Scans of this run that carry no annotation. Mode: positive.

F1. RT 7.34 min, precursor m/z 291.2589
274.0671:109, 273.0499:999, 271.0681:47, 255.0660:108, 249.0597:52, 247.0542:63, 245.0478:107, 232.9606:22, 231.0735:162, 229.0847:72, 227.0745:172, 220.9796:104, 213.0643:171, 205.9594:24, 205.0090:145, 202.9940:50, 196.0131:59, 194.9910:471, 194.0099:55, 193.0182:742, 189.0595:78, 181.0413:42, 169.0114:202, 167.0081:178, 163.0232:35, 161.0217:20, 151.0285:94, 141.1054:32, 124.1457:42, 123.0781:505

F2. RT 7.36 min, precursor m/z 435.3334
419.1315:64, 418.8970:105, 418.0711:904, 417.4001:85, 417.1643:374, 416.6753:46, 416.1349:97, 405.1323:24, 399.1515:84, 389.1646:25, 388.1851:23, 387.9872:25, 379.9943:26, 361.0587:20, 337.0667:48, 336.0945:47, 292.0707:192, 291.0715:999, 289.1115:21, 274.0388:33, 193.0680:22

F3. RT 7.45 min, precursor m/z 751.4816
734.1967:297, 733.2465:999, 732.2720:71, 731.3066:97, 723.2671:26, 721.1697:23, 716.1877:25, 715.2044:45, 708.2713:28, 707.2637:27, 706.1838:27, 705.2556:83, 687.1874:142, 686.1723:282, 624.1862:41, 606.1864:34, 601.1696:20, 584.2314:95, 583.2070:511, 565.2084:74, 555.2344:102, 541.2334:25, 537.1770:34, 523.2009:21, 466.1300:23, 456.2173:27, 438.1790:40, 434.1823:98, 433.1907:731, 418.1360:100, 390.1708:47, 320.1025:27, 319.0697:86, 301.1469:32, 222.2079:88

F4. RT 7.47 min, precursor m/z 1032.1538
549.0658:157, 548.0881:208, 547.0652:999, 460.0807:39, 421.0867:22, 420.0356:190, 360.0186:38

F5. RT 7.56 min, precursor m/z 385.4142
369.1882:48, 368.2482:201, 367.2092:999, 350.2341:58, 349.2220:253, 340.2573:31, 339.2408:116, 338.2034:34, 337.1644:60, 321.2822:98, 319.2211:25, 309.1782:34, 307.1451:20, 291.1702:31, 287.1344:21, 255.1794:62, 241.1143:41, 234.9924:35, 231.1886:56, 227.1724:28, 221.1277:28, 215.1967:52, 213.0620:45, 201.0942:47, 189.1590:25, 187.0959:47, 185.0448:29, 183.1429:22, 163.1677:24, 161.1412:30, 135.1192:29

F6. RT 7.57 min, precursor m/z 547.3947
530.1554:20, 529.2162:54, 422.0278:63, 421.0433:45, 419.9977:233, 395.0792:21, 386.2365:219, 385.2332:999, 384.8550:30, 384.4753:22, 381.1033:121, 368.3019:39, 367.1737:90, 363.1481:28, 361.9951:23, 359.9906:72, 349.2270:32, 319.1329:22, 292.9701:22, 232.8158:21

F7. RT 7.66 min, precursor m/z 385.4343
369.0616:40, 368.2196:242, 367.2428:999, 366.2649:36, 366.1157:103, 357.2037:59, 350.2254:48, 349.2117:185, 343.0923:58, 341.1818:59, 339.1926:118, 338.1130:37, 329.1233:90, 327.0928:60, 326.2841:46, 321.2629:58, 316.9969:50, 313.1602:57, 307.0930:74, 306.1068:55, 291.0906:53, 288.9083:72, 287.9199:95, 285.0698:78, 284.2562:43, 275.1030:63, 260.9845:55, 255.1938:51, 231.1032:79, 223.0391:36, 211.1117:40, 201.1051:63, 198.9936:45, 189.1204:52, 157.0278:51, 119.1503:65

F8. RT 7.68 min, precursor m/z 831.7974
813.2973:42, 787.2623:33, 773.2408:21, 772.2333:81, 771.2286:129, 769.2991:26, 727.3027:24, 706.0334:32, 704.1834:96, 688.1788:132, 687.1432:367, 686.1699:999, 642.2818:60, 627.1989:32, 626.0849:70, 582.1762:23, 542.0193:26, 541.1582:51, 539.0681:31, 515.1941:32, 498.1310:28, 460.0531:20, 458.1844:45, 457.0837:140, 456.1207:586, 398.1069:108, 358.0413:51, 357.0690:149, 338.1329:20

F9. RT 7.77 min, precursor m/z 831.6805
813.2133:65, 812.2253:60, 811.3101:97, 787.3441:56, 773.2550:84, 772.2433:55, 771.2086:173, 769.2687:72, 712.2183:44, 705.1638:107, 704.1591:324, 702.0589:68, 688.1781:588, 687.1948:255, 686.1973:999, 644.2258:81, 642.2320:79, 628.1696:85, 626.1288:97, 542.1105:49, 541.0558:153, 540.0831:54, 539.1014:126, 515.2238:50, 512.0518:44, 479.1207:46, 473.1591:42, 472.1492:53, 458.1772:518, 457.1334:137, 456.1638:547, 414.0696:39, 398.1398:145, 370.1164:51, 359.0543:72, 357.0418:89

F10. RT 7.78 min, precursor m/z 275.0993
272.7408:89, 258.2045:79, 257.0966:865, 256.0849:120, 255.1694:235, 248.0866:93, 247.1328:687, 246.0266:209, 245.0509:999, 243.9689:60, 243.0099:944, 239.1143:345, 231.0530:204, 229.1146:318, 218.9927:62, 215.1554:374, 212.9559:75, 211.0984:64, 204.9590:257, 201.1427:156, 197.0043:69, 193.0122:570, 183.0858:117, 179.1725:75, 175.0916:81, 174.1305:65, 173.1360:86, 171.1465:62, 169.0256:72, 161.0785:347, 159.0780:124, 153.0526:67, 147.1701:178, 135.1148:105, 133.1280:154, 119.0541:98

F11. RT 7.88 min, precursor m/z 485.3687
467.1585:67, 459.3226:21, 458.1825:213, 457.1893:999, 444.1630:36, 443.1794:111, 441.1382:43, 439.1517:42, 429.2143:65, 425.1492:52, 415.1773:33, 397.0865:24, 358.1072:129, 227.0883:51, 209.0883:43, 181.1230:26, 153.0623:22

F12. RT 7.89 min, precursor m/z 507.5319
491.0877:31, 490.2628:21, 489.1861:28, 479.1214:45, 447.1304:47, 382.0826:36, 381.1165:184, 380.1188:999, 320.0302:47, 254.0325:21, 253.0373:114

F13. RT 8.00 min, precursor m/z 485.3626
467.1683:47, 466.2195:25, 458.1996:228, 457.1684:999, 444.1358:20, 443.1496:85, 441.1483:26, 439.2286:28, 415.1653:38, 397.1620:36, 359.1008:21, 358.1220:138, 316.0699:24, 227.1616:38, 209.0642:31, 153.0225:22

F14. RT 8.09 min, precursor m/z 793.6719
776.2587:63, 775.2512:155, 765.2268:46, 751.2206:27, 733.2631:25, 666.1751:85, 648.1738:59, 626.1935:73, 625.2171:215, 597.2844:35, 566.1632:21, 565.2304:82, 498.2126:30, 481.1719:21, 480.1614:89, 476.1799:156, 475.2032:999, 419.1510:21, 418.1135:65, 390.2066:32, 358.1220:81, 348.2358:21, 329.1212:26, 319.1175:69, 301.1675:25, 250.0919:25, 222.1277:59

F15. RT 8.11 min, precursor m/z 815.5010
771.2401:28, 755.2210:44, 690.2030:45, 689.1705:314, 688.2194:999, 645.2288:28, 644.2438:65, 629.2097:34, 628.1752:110, 459.1517:89, 458.1687:360, 414.1969:42, 359.0819:85, 341.1072:49

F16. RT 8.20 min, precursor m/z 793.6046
777.2565:22, 776.2838:81, 775.2540:288, 774.2755:32, 773.1982:98, 751.0099:70, 750.0189:88, 735.1819:53, 666.2103:42, 664.2883:20, 648.1636:101, 626.2675:68, 625.2105:206, 623.2344:55, 597.1981:23, 566.2936:26, 565.1368:213, 563.0977:23, 499.2816:24, 498.1601:21, 497.2058:39, 480.1333:118, 478.0878:43, 476.1678:202, 475.1845:999, 447.1809:21, 432.1409:32, 418.1665:59, 416.1648:25, 390.2162:31, 372.1917:26, 358.1112:82, 319.0733:74, 301.1303:38, 222.1512:50

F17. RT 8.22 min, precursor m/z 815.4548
797.2637:51, 771.2444:66, 756.2213:37, 755.2465:59, 754.2548:21, 690.2374:20, 689.1695:312, 688.2063:999, 687.2517:70, 686.2066:260, 670.1771:28, 645.2756:46, 644.2069:76, 629.1561:36, 628.1516:71, 584.2228:24, 497.2362:36, 459.1565:105, 458.1669:494, 457.1711:41, 456.1404:295, 414.1992:47, 370.1076:31, 359.1088:103, 357.0881:71, 341.0417:30

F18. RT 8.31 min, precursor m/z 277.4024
260.1279:208, 259.1320:999, 242.1593:170, 241.1421:749, 235.2150:84, 232.1542:56, 231.1670:227, 221.1209:292, 218.1743:73, 217.1708:623, 208.0989:55, 207.1278:502, 203.1519:140, 199.1406:52, 195.1244:71, 193.1075:280, 189.1383:238, 185.1581:105, 181.1223:74, 179.0804:67, 177.1787:88, 175.1327:305, 171.0964:212, 163.1880:158, 161.1165:168, 159.1632:67, 157.1054:103, 153.0908:89, 149.1342:246, 147.1285:171, 135.1079:156, 133.1333:125, 131.1065:97, 121.1303:224, 119.0837:81, 107.0960:67

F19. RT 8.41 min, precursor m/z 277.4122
260.1670:86, 259.1789:999, 257.1443:126, 241.1570:777, 235.1147:56, 231.1419:310, 221.1023:314, 217.1594:767, 215.0946:50, 213.1375:70, 207.1191:376, 203.1065:108, 199.0825:98, 195.1016:92, 193.0744:187, 189.0935:198, 185.0803:158, 179.1021:93, 177.1086:57, 175.1715:255, 173.0125:62, 171.1178:160, 163.1259:206, 161.1133:183, 159.1349:91, 157.0603:58, 153.0741:72, 149.1412:339, 147.0660:169, 145.0730:46, 135.0978:129, 133.0650:74, 131.0994:86, 123.0751:58, 121.1065:205, 119.0962:101

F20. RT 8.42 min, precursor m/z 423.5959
407.2842:339, 406.3091:409, 405.2922:145, 405.2170:585, 404.1647:335, 397.1621:321, 393.1773:151, 386.3288:231, 369.1061:999, 365.0679:338, 362.2407:222, 358.2664:124, 354.0539:184, 353.1829:141, 351.0815:699, 316.3655:196, 313.1046:534, 299.0537:191, 296.9902:125, 295.1011:554, 281.3362:379, 281.1536:121, 280.3345:238, 279.0843:200, 277.1100:448, 249.1584:174, 241.1782:297, 225.0525:121, 223.0750:374, 215.2405:145, 200.0530:130, 195.0534:297, 191.0531:132, 187.0541:211, 173.1085:155, 171.1154:149

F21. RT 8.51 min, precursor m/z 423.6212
408.0093:55, 407.1641:776, 406.2990:164, 405.2375:392, 404.1277:147, 397.0540:53, 395.3150:52, 394.0632:108, 389.1628:98, 388.2265:50, 387.2146:144, 379.0230:45, 369.0927:71, 365.1385:74, 357.0828:46, 351.0949:63, 349.0326:46, 341.2418:41, 339.2580:42, 325.0481:42, 320.0566:48, 313.0485:999, 296.2433:44, 295.1693:74, 282.1416:48, 280.9913:56, 279.1370:45, 277.1146:100, 261.0712:40, 259.0614:60, 251.0018:41, 249.1251:45, 239.1043:54, 225.1060:43, 223.0709:62, 195.0817:80

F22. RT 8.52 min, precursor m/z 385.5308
368.2024:199, 367.2138:999, 350.2215:111, 349.1618:293, 339.2213:115, 337.1898:100, 329.1210:169, 325.1526:70, 321.2183:128, 315.0829:117, 311.1546:64, 291.1863:110, 289.1101:73, 287.1088:72, 275.0515:63, 267.1628:77, 263.0418:102, 262.0857:58, 261.0538:437, 257.0235:67, 253.0969:82, 245.0676:104, 243.1171:62, 231.1171:105, 217.1888:131, 215.1355:112, 213.1619:93, 203.1076:104, 201.0982:119, 199.1440:63, 187.0498:67, 185.1025:59, 175.1188:91, 161.0729:90, 159.1004:59, 135.1209:83

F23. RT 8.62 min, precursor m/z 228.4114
226.8961:76, 209.0973:361, 191.1652:275, 185.0885:189, 184.1159:179, 182.9969:999, 181.0881:75, 180.1779:100, 166.9818:449, 165.0841:148, 157.0846:90, 152.9282:176, 151.0213:137

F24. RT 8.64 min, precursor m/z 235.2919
217.1068:199, 207.0831:307, 205.0506:39, 203.0638:519, 202.0041:67, 193.1082:174, 191.0987:716, 189.0927:854, 185.0910:541, 179.0887:107, 176.1132:359, 175.1210:689, 174.1128:34, 167.1370:64, 165.0973:108, 162.0752:41, 161.0746:159, 160.0978:40, 159.1225:999, 157.0591:478, 151.1107:179, 149.0862:53, 147.1343:395, 144.1089:130, 143.0889:40, 142.1373:38, 141.0892:49, 139.0121:78, 135.0804:57, 133.1439:120, 131.1072:239, 129.0986:34, 121.1091:44, 119.0921:98, 117.0720:74, 105.0744:39

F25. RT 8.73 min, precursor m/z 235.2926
217.0844:269, 207.1112:341, 204.9937:66, 203.0535:502, 202.0517:84, 193.0755:357, 191.1022:950, 189.0896:880, 185.0916:638, 179.0804:92, 176.0941:372, 175.0841:873, 174.1419:36, 166.9942:42, 161.0868:296, 159.1433:999, 158.1187:49, 157.0667:528, 152.0686:34, 151.0949:232, 148.9733:36, 147.0903:504, 144.0646:142, 143.0789:54, 142.1375:63, 141.0560:65, 139.0103:105, 135.0844:39, 133.1329:148, 131.0794:234, 129.0181:47, 127.0484:71, 121.0378:43, 119.1002:135, 117.0839:41, 109.1344:61

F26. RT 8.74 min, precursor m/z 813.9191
796.1487:28, 795.1769:42, 794.3514:23, 793.1513:27, 767.2126:26, 753.2039:62, 688.1793:121, 687.1627:338, 686.2164:999, 627.1423:30, 626.1768:71, 458.1674:60, 457.1359:66, 456.1205:286, 437.2036:35, 396.1841:24, 358.0416:22, 357.0708:98

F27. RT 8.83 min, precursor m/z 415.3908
398.2109:112, 397.1942:168, 295.0470:332, 280.0914:26, 278.9848:35, 278.0533:23, 277.0405:161, 247.2437:30, 216.9702:31, 151.0273:67, 144.9928:30, 133.0744:142, 129.0759:21, 127.0154:120, 120.1286:113, 119.0997:999, 117.0666:39

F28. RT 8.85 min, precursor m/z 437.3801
421.4039:30, 421.1342:37, 419.2342:102, 418.2451:49, 417.0540:28, 410.0532:37, 407.2271:87, 403.2423:82, 391.2404:26, 389.0724:36, 380.2689:51, 377.1578:37, 366.3666:41, 350.1779:65, 347.1472:30, 337.0533:43, 322.1781:38, 319.2385:76, 305.0733:162, 304.1438:186, 303.1021:999, 302.0841:21, 301.1963:56, 295.1149:29, 283.0492:34, 282.3360:29, 281.0721:42, 280.1472:65, 278.9594:29, 276.1154:37, 263.1155:45, 179.0843:24, 168.2081:24, 158.9895:32, 156.9568:42

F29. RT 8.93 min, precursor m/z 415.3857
398.2690:24, 397.2043:169, 295.9745:20, 295.0443:392, 279.0903:68, 277.0553:72, 259.0469:77, 246.9671:68, 151.0697:32, 133.0888:101, 127.0535:78, 120.0789:87, 119.0939:999, 117.0567:22

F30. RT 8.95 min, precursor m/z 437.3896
422.2099:63, 421.2520:252, 420.2508:86, 419.2737:97, 418.2200:147, 417.2119:290, 407.1423:180, 403.2221:150, 394.3673:64, 391.1783:176, 379.3292:67, 378.1210:62, 377.2008:86, 339.2583:70, 310.2034:65, 304.0455:191, 303.0567:999, 289.0449:68, 284.0380:75, 283.0135:73, 279.0787:135, 277.1563:116, 267.1091:156, 265.0836:85, 263.9646:61, 263.1063:67, 259.1422:179, 250.1160:60, 246.9936:67, 243.0081:97, 239.1752:64, 237.1348:116, 231.0595:66, 225.0604:67, 171.0359:89, 161.1199:66

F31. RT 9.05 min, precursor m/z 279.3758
261.1841:580, 260.2314:132, 259.1407:704, 248.1907:139, 244.1680:102, 243.1789:410, 242.1594:161, 241.1981:294, 233.1670:116, 231.1386:175, 221.1278:122, 206.9446:170, 195.1149:146, 193.0781:101, 189.0417:142, 185.1053:101, 182.1046:179, 181.0940:145, 180.0376:999, 179.0696:119, 177.0459:202, 175.0727:159, 173.1408:217, 167.0285:306, 165.1434:239, 163.1068:231, 161.1304:193, 159.0674:190, 152.9955:194, 149.0786:533, 148.0092:105, 147.0801:191, 137.1372:116, 135.0194:303, 133.0704:154, 121.0971:245

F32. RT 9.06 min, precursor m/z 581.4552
565.1694:69, 564.1501:198, 563.1687:727, 546.1252:34, 545.1896:127, 483.0749:68, 442.1313:76, 441.1345:428, 425.1475:66, 424.2225:26, 423.1043:41, 414.1358:70, 413.1706:370, 396.1626:54, 395.1430:65, 376.2300:33, 375.1706:116, 349.1741:21, 317.0948:37, 315.0980:58, 305.1051:93, 292.0884:118, 291.0711:999, 274.1240:46, 273.0877:356, 255.1833:48, 245.0989:59, 227.1025:23, 221.0019:22, 194.9956:42, 193.0005:97, 189.0266:23, 166.9923:34

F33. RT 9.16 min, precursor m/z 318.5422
301.2634:155, 300.2739:999, 283.3165:165, 282.2920:490, 271.2776:31, 270.3016:44, 265.3285:65, 252.1726:23

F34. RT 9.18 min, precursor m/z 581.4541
572.1190:82, 568.8656:122, 565.2033:99, 564.2896:303, 563.1867:999, 562.2639:71, 562.0686:137, 557.9282:88, 549.0277:146, 545.3074:100, 522.2350:94, 521.3848:91, 484.1063:73, 482.7672:72, 465.0531:85, 461.1999:69, 452.0041:98, 441.8365:98, 441.1008:185, 425.1281:194, 423.1097:80, 413.1360:255, 395.1894:142, 375.1871:276, 371.1594:77, 332.9800:97, 327.1282:79, 315.1425:95, 305.1029:283, 293.1403:145, 290.9973:471, 273.0618:208, 255.0892:92, 193.0652:101, 186.0845:69, 166.9796:76

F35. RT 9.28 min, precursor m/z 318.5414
301.2335:243, 300.2493:999, 299.0924:97, 290.0611:46, 283.2442:184, 282.2865:584, 281.1395:39, 270.2755:41, 265.2863:31, 264.1547:20, 252.2658:60, 247.1720:22

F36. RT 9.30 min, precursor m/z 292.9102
275.1447:599, 274.0444:239, 273.0569:999, 257.1765:77, 255.0723:116, 249.1220:79, 247.0953:73, 245.0317:82, 233.1630:52, 231.1149:141, 229.1284:166, 227.0094:42, 220.9547:143, 213.0808:156, 205.0125:66, 203.0430:63, 194.9892:451, 193.0116:342, 189.1035:60, 183.1145:41, 179.1233:62, 173.1222:47, 169.0060:249, 167.0032:96, 166.0828:47, 165.1324:271, 163.0624:71, 155.1026:63, 151.0365:85, 147.1044:96, 137.0612:478, 123.0941:388, 121.1042:65, 119.1028:49, 109.0914:124, 107.0771:59

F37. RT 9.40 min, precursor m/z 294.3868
277.2407:225, 276.2487:999, 275.0547:42, 264.2300:501, 260.2595:66, 259.2079:346, 231.2503:20, 221.2656:21, 208.1129:27, 195.1780:24, 193.9689:44, 189.1429:24, 175.0047:25, 171.1156:25, 165.1813:46, 161.0674:38, 156.0956:23, 151.0859:57, 147.0421:111, 137.0999:35, 136.1621:54, 135.0512:50, 133.0937:132, 127.0843:22, 125.1241:21, 123.0907:31, 122.0801:32, 120.9914:38, 119.0342:53, 107.1267:50, 105.0520:67

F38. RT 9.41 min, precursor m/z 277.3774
260.1736:148, 259.1312:999, 257.0392:48, 242.1958:125, 241.1502:819, 235.1869:58, 231.1747:203, 221.0979:200, 218.0704:66, 217.1978:572, 208.1027:68, 207.0903:584, 203.0739:75, 195.0332:76, 193.1150:186, 189.1058:250, 185.1964:68, 177.1416:103, 175.1128:258, 173.0959:48, 171.0931:205, 167.0451:67, 163.1403:111, 161.1185:201, 159.1109:65, 157.0943:62, 149.1656:135, 147.0896:154, 145.1106:55, 135.0586:130, 133.1124:108, 131.0963:79, 123.1487:123, 121.1300:149, 119.1153:90, 109.0915:62

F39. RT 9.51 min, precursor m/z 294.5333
277.1817:999, 276.2666:196, 275.1859:274, 264.3079:86, 259.1712:127, 257.0490:30, 253.0236:25, 250.9859:42, 249.1751:74, 247.1785:34, 241.1793:152, 239.0722:53, 237.1671:43, 231.1766:85, 207.1208:57, 195.1455:39, 193.0800:67, 189.0282:35, 177.0814:103, 171.9597:24, 171.1017:37, 167.1363:228, 165.0726:159, 163.1046:31, 161.1372:60, 159.0459:34, 149.0692:27, 147.1624:64, 139.0527:31, 137.0186:280, 133.1346:85, 127.0648:24, 121.1193:96, 119.0701:31, 116.9675:41, 109.0828:87

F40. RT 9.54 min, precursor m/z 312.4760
295.3179:240, 294.8966:23, 294.2360:999, 293.1854:663, 277.2002:71, 275.1940:105, 269.2055:35, 265.2711:55, 260.2719:40, 259.1351:59, 251.1717:20, 250.1628:43, 249.0068:24, 248.2969:32, 243.9593:20, 238.9610:28, 237.1340:45, 233.1817:21, 230.9714:22, 229.0621:27, 226.0499:78, 214.9930:22, 213.9904:21, 185.9951:52, 177.1446:31, 175.1984:21, 175.0258:22, 155.0329:32, 151.1868:49, 134.9878:27, 121.0384:27

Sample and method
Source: Fungi
Instrument: amaZon X
Preparation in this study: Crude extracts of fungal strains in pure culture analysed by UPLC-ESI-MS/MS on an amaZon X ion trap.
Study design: Crude extracts of many fungal strains isolated from plant root endosphere were profiled by UPLC-ESI-MS/MS for chemotaxonomy. Each run is a different strain in pure culture.
Method: UPLC-ESI-MS/MS, amaZon X
Material: crude extract of pure fungal culture
Setting: root endosphere isolate
Dataset: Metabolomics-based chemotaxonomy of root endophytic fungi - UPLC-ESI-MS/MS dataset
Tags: Endophytes, Fungi
